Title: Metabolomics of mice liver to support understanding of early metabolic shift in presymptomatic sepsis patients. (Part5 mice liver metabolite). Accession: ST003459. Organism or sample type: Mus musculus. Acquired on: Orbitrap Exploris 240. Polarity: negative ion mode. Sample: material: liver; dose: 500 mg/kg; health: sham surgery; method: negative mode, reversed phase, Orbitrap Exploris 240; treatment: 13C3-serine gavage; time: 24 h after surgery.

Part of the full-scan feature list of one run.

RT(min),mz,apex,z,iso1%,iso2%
0.12,205.840,3.2e5,-,-,-
0.13,125.873,1.0e6,1,3,-
0.13,207.837,3.2e5,-,-,-
0.14,211.918,5.9e5,-,-,-
0.18,215.868,1.2e6,-,-,-
0.18,217.866,8.2e5,1,3,16
0.18,127.870,7.7e5,-,-,-
0.18,167.928,3.3e5,-,-,-
0.19,135.902,2.1e6,1,1,-
0.19,177.957,5.3e5,-,-,-
0.20,145.931,2.5e6,1,2,1
0.24,231.932,7.6e5,-,-,-
0.24,187.942,5.9e5,-,-,-
0.25,146.939,3.1e6,1,1,1
0.25,190.928,1.6e6,1,2,-
0.25,102.949,1.1e6,1,2,-
0.25,336.859,7.8e5,1,7,20
0.25,98.907,5.1e5,-,-,-
0.25,180.900,3.7e5,-,-,-
0.27,136.863,5.1e5,-,-,-
0.30,132.868,1.5e6,-,-,-
0.30,155.874,7.4e5,-,-,-
0.30,157.872,5.2e5,-,-,-
0.31,134.865,1.5e6,-,-,-
0.37,135.902,1.5e6,-,-,-
0.53,135.902,2.1e6,-,-,-
0.72,197.902,6.8e5,-,-,-
0.79,102.949,3.4e5,-,-,-
0.82,215.868,1.7e6,-,-,-
0.86,135.902,1.9e6,-,-,-
0.86,125.873,1.4e6,-,-,-
0.86,217.866,1.1e6,-,-,-
0.87,225.897,2.2e6,-,-,-
0.87,127.870,9.2e5,-,-,-
0.87,227.894,7.3e5,-,-,-
0.87,137.899,6.1e5,-,-,-
0.87,205.840,4.2e5,1,3,100
0.90,198.936,1.0e6,-,-,-
0.90,102.949,4.0e5,-,-,-
0.90,180.973,3.9e5,-,-,-
